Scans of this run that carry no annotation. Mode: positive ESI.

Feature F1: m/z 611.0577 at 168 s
-----
244.997  100%
173.983  24%
197.035  21%
169.052  20%
287.014  16%
296.055  15%
86.054  14%
245.999  13%
583.046  12%
395.077  10%
342.020  8%
120.023  8%
101.022  8%
259.033  6%
-----

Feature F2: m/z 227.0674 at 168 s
-----
227.067  100%
86.054  36%
154.086  21%
182.066  12%
199.086  11%
114.035  7%
155.090  4%
183.069  4%
87.058  3%
200.091  3%
98.047  2%
153.040  2%
96.000  2%
182.001  2%
-----

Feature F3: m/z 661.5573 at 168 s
-----
244.998  100%
298.035  19%
86.054  14%
496.076  14%
199.013  13%
246.001  13%
583.051  13%
397.055  13%
192.022  9%
197.035  9%
217.030  9%
169.052  9%
120.022  8%
415.023  8%
-----

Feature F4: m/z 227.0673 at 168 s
-----
227.066  100%
86.055  62%
199.085  17%
154.087  14%
182.067  11%
87.058  5%
114.037  4%
183.001  4%
183.077  3%
169.050  3%
81.030  3%
93.985  2%
126.030  2%
181.014  2%
-----

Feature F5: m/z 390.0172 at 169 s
-----
120.022  100%
166.007  74%
86.055  64%
229.989  64%
132.039  52%
184.992  43%
228.989  39%
183.988  39%
230.999  33%
197.035  27%
183.005  21%
247.027  21%
219.046  20%
388.007  16%
-----

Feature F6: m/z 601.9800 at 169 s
-----
360.021  100%
217.031  91%
339.972  71%
116.014  66%
245.012  63%
458.989  53%
167.002  36%
486.970  33%
120.023  30%
361.025  25%
263.014  18%
459.994  18%
218.034  16%
340.973  15%
-----

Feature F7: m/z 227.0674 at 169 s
-----
227.068  100%
86.054  44%
182.068  20%
114.036  13%
154.085  11%
199.085  7%
181.015  3%
126.030  2%
98.050  2%
112.059  2%
183.066  1%
141.008  1%
183.009  1%
199.986  1%
-----

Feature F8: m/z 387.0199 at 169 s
-----
228.988  100%
183.005  52%
183.987  51%
130.003  24%
229.992  19%
145.991  18%
156.008  16%
180.991  12%
120.024  12%
384.989  10%
187.982  10%
387.021  9%
197.033  6%
256.974  6%
-----

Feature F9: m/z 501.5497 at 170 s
-----
229.046  100%
383.048  72%
185.077  69%
136.011  57%
213.059  48%
86.054  46%
217.031  30%
155.007  29%
245.012  25%
399.015  24%
120.023  19%
286.040  18%
127.026  16%
384.053  12%
-----

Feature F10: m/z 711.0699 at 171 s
-----
344.019  100%
496.079  25%
199.014  25%
226.995  24%
298.036  18%
345.022  17%
583.048  16%
397.058  15%
120.023  10%
86.055  9%
229.009  8%
171.031  8%
475.565  7%
169.053  7%
-----

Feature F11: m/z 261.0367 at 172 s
-----
261.035  100%
120.024  82%
86.054  47%
233.057  43%
188.057  31%
136.010  29%
130.005  22%
114.036  22%
105.017  15%
121.025  15%
183.028  12%
166.009  11%
244.043  10%
91.008  10%
-----

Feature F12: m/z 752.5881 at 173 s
-----
360.022  100%
263.015  38%
361.024  19%
183.063  12%
229.048  8%
308.056  6%
195.021  6%
211.045  6%
86.056  6%
169.054  5%
459.046  4%
383.049  4%
751.079  4%
264.015  4%
-----

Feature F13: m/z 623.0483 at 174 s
-----
229.046  100%
606.031  23%
281.020  20%
212.002  20%
308.998  19%
440.043  19%
344.019  18%
395.005  17%
230.049  17%
217.032  13%
245.001  13%
120.024  13%
213.060  11%
183.063  10%
-----

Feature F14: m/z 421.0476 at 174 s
-----
207.016  100%
215.038  78%
151.052  76%
179.033  17%
208.018  14%
152.054  8%
216.041  5%
136.035  3%
124.053  2%
137.007  2%
95.013  1%
180.036  1%
169.054  1%
209.019  1%
-----

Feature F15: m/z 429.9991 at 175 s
-----
229.048  100%
173.975  25%
298.969  20%
230.050  8%
201.959  7%
180.019  6%
382.018  4%
327.015  4%
299.970  3%
402.035  3%
270.985  3%
285.011  3%
299.032  3%
200.032  2%
-----

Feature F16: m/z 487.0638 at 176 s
-----
215.038  100%
188.055  74%
273.032  60%
487.064  49%
374.029  43%
132.018  43%
245.050  30%
375.035  18%
229.025  18%
116.015  13%
274.038  10%
189.057  9%
120.024  9%
146.028  8%
-----

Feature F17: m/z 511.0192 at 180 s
-----
254.994  100%
227.012  56%
282.977  47%
130.004  30%
229.048  16%
255.997  16%
228.016  8%
379.985  8%
283.980  7%
131.007  3%
157.986  3%
230.052  2%
245.000  2%
380.989  1%
-----

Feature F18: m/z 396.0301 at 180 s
-----
223.041  100%
279.005  41%
194.028  32%
154.051  26%
212.020  24%
396.029  21%
229.047  19%
269.024  19%
350.048  16%
251.022  16%
224.044  15%
140.004  10%
185.020  10%
353.035  10%
-----

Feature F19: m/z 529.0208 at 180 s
-----
254.994  100%
227.012  87%
282.977  58%
130.004  45%
229.049  21%
379.985  18%
255.998  17%
228.015  11%
283.979  9%
157.986  4%
131.007  4%
380.987  4%
230.051  4%
209.010  2%
-----

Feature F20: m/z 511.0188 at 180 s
-----
254.994  100%
227.013  56%
282.977  50%
130.004  34%
229.048  19%
255.997  17%
228.016  10%
379.984  8%
283.979  7%
131.008  3%
157.986  3%
230.053  2%
245.000  2%
380.985  2%
-----

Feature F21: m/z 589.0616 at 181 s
-----
326.056  100%
236.030  41%
150.980  37%
229.049  31%
264.012  28%
219.011  28%
183.991  22%
327.060  21%
162.974  17%
151.964  11%
237.016  7%
133.961  7%
132.977  6%
346.979  5%
-----

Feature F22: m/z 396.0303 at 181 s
-----
223.041  100%
279.005  51%
212.019  49%
126.032  47%
154.051  44%
194.026  42%
154.015  40%
396.027  27%
224.044  24%
394.050  22%
185.022  20%
195.001  19%
251.024  17%
353.034  16%
-----

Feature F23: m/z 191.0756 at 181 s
-----
117.035  100%
115.058  75%
191.075  53%
77.022  23%
171.993  19%
99.034  17%
143.976  16%
112.023  15%
117.011  11%
123.060  11%
133.013  11%
116.909  10%
188.953  10%
145.992  9%
-----

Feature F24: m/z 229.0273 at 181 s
-----
229.026  100%
107.993  86%
148.006  79%
138.012  12%
108.997  11%
149.007  9%
93.983  8%
211.022  7%
181.014  7%
182.997  3%
80.990  3%
162.008  2%
164.995  2%
107.009  2%
-----

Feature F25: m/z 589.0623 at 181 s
-----
326.056  100%
236.030  36%
264.012  25%
229.049  20%
183.990  20%
150.980  18%
327.058  16%
219.011  15%
162.974  12%
346.979  7%
318.995  7%
245.001  7%
151.963  6%
237.019  5%
-----

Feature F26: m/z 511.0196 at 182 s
-----
227.013  100%
254.996  96%
130.004  72%
282.979  47%
229.047  42%
244.998  25%
255.998  23%
120.025  19%
116.015  17%
228.011  17%
283.977  15%
195.022  10%
86.060  8%
84.005  8%
-----

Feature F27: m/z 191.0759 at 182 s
-----
117.036  100%
115.060  24%
99.028  9%
97.055  8%
112.026  8%
152.989  7%
146.032  6%
119.018  6%
77.016  5%
94.020  5%
101.047  5%
118.038  5%
150.007  5%
120.026  5%
-----

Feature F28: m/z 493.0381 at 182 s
-----
194.028  100%
279.005  76%
223.041  53%
376.014  25%
348.032  18%
493.038  14%
447.053  13%
269.025  13%
195.030  12%
215.040  11%
280.008  11%
251.023  9%
224.044  9%
124.018  7%
-----

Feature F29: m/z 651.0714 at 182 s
-----
244.017  100%
309.038  13%
245.020  13%
147.009  11%
408.059  6%
310.041  3%
129.989  3%
229.050  3%
226.999  2%
440.045  2%
184.050  2%
215.039  2%
86.055  1%
246.018  1%
-----

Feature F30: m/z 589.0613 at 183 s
-----
326.058  100%
229.048  46%
236.030  35%
264.012  31%
219.012  28%
150.981  24%
230.008  21%
245.000  18%
327.061  18%
183.992  17%
116.017  14%
86.055  13%
215.040  13%
162.974  11%
-----

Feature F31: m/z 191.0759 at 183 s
-----
115.057  100%
117.036  12%
77.023  11%
116.060  10%
191.074  7%
97.054  5%
173.075  4%
135.040  3%
101.051  2%
147.031  2%
119.019  2%
183.974  2%
113.033  2%
174.012  2%
-----

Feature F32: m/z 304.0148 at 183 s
-----
229.976  100%
304.014  49%
286.013  42%
234.041  22%
188.057  22%
230.977  15%
170.990  10%
258.029  9%
287.013  7%
174.012  7%
119.019  6%
192.016  5%
235.049  5%
186.007  5%
-----

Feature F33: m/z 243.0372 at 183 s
-----
243.037  100%
225.034  17%
134.022  10%
152.024  8%
121.018  7%
213.039  7%
122.026  6%
226.038  3%
210.015  3%
216.990  3%
123.035  2%
120.021  2%
217.037  2%
133.012  2%
-----

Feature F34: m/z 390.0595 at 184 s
-----
277.028  100%
188.057  99%
390.060  66%
132.019  48%
273.034  38%
120.025  24%
245.053  22%
278.030  13%
189.059  11%
130.005  10%
274.036  7%
86.056  6%
133.021  5%
231.042  5%
-----

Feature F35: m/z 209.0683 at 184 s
-----
209.069  100%
153.031  26%
191.067  15%
115.061  13%
134.021  10%
135.027  8%
179.072  5%
121.021  5%
123.036  5%
154.035  4%
192.070  4%
86.056  4%
163.049  3%
122.025  2%
-----

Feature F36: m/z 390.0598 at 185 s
-----
188.057  100%
277.026  95%
390.059  60%
132.019  44%
273.035  38%
120.025  24%
245.052  21%
278.030  12%
189.059  11%
130.004  11%
231.043  9%
133.021  7%
105.020  7%
86.056  6%
-----

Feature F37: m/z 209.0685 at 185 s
-----
209.068  100%
115.059  39%
86.060  16%
153.030  16%
191.070  14%
98.011  13%
123.033  12%
183.060  12%
182.016  11%
121.018  11%
166.038  11%
135.025  10%
165.028  10%
155.086  9%
-----

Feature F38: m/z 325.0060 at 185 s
-----
178.004  100%
120.024  28%
276.043  23%
132.020  16%
325.006  12%
322.988  6%
277.048  6%
207.018  5%
179.006  5%
137.006  5%
130.006  4%
121.028  4%
107.994  3%
244.016  3%
-----

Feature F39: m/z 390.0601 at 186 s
-----
277.028  100%
188.057  85%
390.062  75%
132.020  52%
273.036  42%
120.025  38%
231.993  32%
387.969  29%
359.983  27%
230.986  26%
86.056  21%
245.049  21%
129.010  16%
133.023  16%
-----

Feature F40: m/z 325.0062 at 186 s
-----
178.004  100%
116.017  89%
276.043  40%
120.025  38%
325.009  37%
132.019  36%
137.009  24%
192.989  21%
130.004  20%
184.049  19%
179.004  18%
207.017  17%
86.054  14%
220.042  13%
-----

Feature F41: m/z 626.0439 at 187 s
-----
273.010  100%
326.058  68%
177.979  65%
398.000  53%
211.047  48%
205.962  46%
300.992  43%
183.065  39%
274.012  17%
116.016  17%
159.977  15%
187.959  14%
399.003  13%
511.032  13%
-----

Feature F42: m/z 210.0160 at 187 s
-----
182.034  100%
164.032  53%
136.048  32%
86.055  24%
107.994  23%
80.010  21%
98.016  18%
137.046  11%
127.026  9%
138.064  9%
183.035  7%
95.999  7%
114.041  7%
166.046  7%
-----

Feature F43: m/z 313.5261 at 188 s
-----
273.010  100%
116.017  92%
300.992  71%
177.979  70%
205.962  41%
86.056  21%
274.012  18%
159.977  14%
301.993  14%
187.961  10%
183.066  6%
131.994  5%
204.978  5%
178.980  5%
-----

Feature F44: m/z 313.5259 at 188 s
-----
273.009  100%
116.017  78%
177.980  74%
300.992  62%
205.962  48%
86.056  20%
159.978  15%
274.013  14%
178.981  11%
301.994  8%
187.958  8%
183.063  6%
204.978  6%
206.964  6%
-----

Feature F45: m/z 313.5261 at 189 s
-----
273.010  100%
116.017  73%
300.992  63%
177.980  53%
205.961  35%
86.056  20%
274.014  11%
159.977  11%
301.996  11%
183.065  10%
187.959  8%
131.995  6%
117.020  5%
178.985  5%
-----

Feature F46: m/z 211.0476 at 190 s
-----
211.048  100%
86.057  12%
138.065  11%
183.064  6%
154.008  5%
155.085  4%
98.015  4%
87.059  4%
169.000  4%
177.955  2%
183.010  2%
184.023  2%
139.065  2%
141.064  2%
-----

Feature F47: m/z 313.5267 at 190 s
-----
273.012  100%
116.017  92%
177.980  91%
300.993  75%
205.961  50%
86.056  28%
187.960  16%
274.015  15%
159.975  13%
183.065  12%
200.072  10%
131.995  9%
90.014  8%
301.994  8%
-----

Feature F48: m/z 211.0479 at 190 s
-----
211.048  100%
86.056  17%
98.014  6%
183.010  3%
87.057  3%
154.003  3%
155.010  2%
138.061  2%
169.982  2%
170.017  2%
166.043  2%
95.019  2%
193.991  2%
110.001  2%
-----

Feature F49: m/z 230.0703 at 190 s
-----
132.041  100%
86.056  72%
99.035  26%
184.087  12%
133.040  5%
181.013  5%
87.059  3%
137.071  1%
212.073  1%
185.083  1%
200.022  1%
-----

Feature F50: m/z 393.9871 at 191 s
-----
393.987  100%
333.992  87%
303.997  73%
168.005  45%
102.991  42%
315.990  36%
392.056  33%
292.000  32%
156.010  30%
330.003  21%
334.995  21%
375.987  19%
154.999  19%
105.021  18%
-----

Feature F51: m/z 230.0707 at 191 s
-----
132.042  100%
86.056  70%
99.035  20%
184.085  10%
133.045  7%
230.070  4%
181.016  4%
87.058  3%
212.069  2%
185.087  2%
100.037  2%
95.040  1%
132.013  1%
-----

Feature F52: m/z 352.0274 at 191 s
-----
235.001  100%
179.037  88%
352.029  53%
122.998  15%
236.004  11%
194.030  8%
180.040  8%
137.045  5%
207.019  5%
84.005  4%
167.042  3%
161.035  2%
150.008  2%
278.064  2%
-----

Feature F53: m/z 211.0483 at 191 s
-----
211.048  100%
86.056  20%
98.013  12%
183.062  9%
154.004  9%
155.083  5%
167.000  5%
138.064  3%
164.038  3%
168.028  3%
124.040  3%
96.000  2%
152.996  2%
195.978  2%
-----

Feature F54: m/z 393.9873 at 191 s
-----
393.990  100%
303.997  77%
333.992  68%
292.003  50%
315.987  39%
168.004  31%
102.991  24%
329.998  22%
156.010  22%
179.997  22%
348.002  21%
316.997  20%
136.013  20%
334.997  19%
-----

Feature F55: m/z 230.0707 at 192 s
-----
132.041  100%
86.056  55%
99.035  27%
184.086  6%
133.045  5%
181.014  5%
230.067  4%
185.088  2%
184.032  2%
87.061  2%
148.008  2%
120.028  2%
95.041  2%
137.070  1%
-----

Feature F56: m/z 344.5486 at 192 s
-----
249.046  100%
221.064  31%
244.021  27%
193.081  19%
226.999  19%
209.051  17%
147.012  14%
129.991  14%
153.032  12%
84.005  10%
138.015  9%
101.024  8%
250.052  6%
222.064  6%
-----

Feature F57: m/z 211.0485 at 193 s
-----
211.049  100%
86.056  16%
98.016  5%
138.066  3%
114.035  3%
183.068  3%
154.001  2%
184.992  2%
153.031  1%
155.016  1%
141.039  1%
109.050  1%
185.079  1%
188.992  1%
-----

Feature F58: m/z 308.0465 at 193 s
-----
181.999  100%
136.014  89%
164.979  43%
122.986  12%
183.002  12%
118.993  10%
127.053  10%
137.017  9%
91.013  6%
146.974  4%
165.982  4%
305.978  3%
308.047  2%
244.983  2%
-----

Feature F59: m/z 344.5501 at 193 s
-----
249.045  100%
221.067  34%
193.086  28%
129.989  24%
84.003  24%
244.016  20%
343.010  19%
209.051  18%
147.008  18%
101.025  17%
116.018  14%
153.033  13%
234.048  13%
172.017  12%
-----

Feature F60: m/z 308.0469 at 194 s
-----
181.999  100%
136.014  72%
164.980  38%
122.988  14%
127.054  9%
137.013  8%
146.977  8%
183.003  7%
118.996  6%
165.978  3%
260.898  3%
86.947  2%
148.007  2%
86.056  2%
-----

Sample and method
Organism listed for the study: Escherichia coli
Acquired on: maXis 4G
Sample: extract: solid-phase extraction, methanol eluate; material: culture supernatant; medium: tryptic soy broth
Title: AMG Bloom Attack
MassIVE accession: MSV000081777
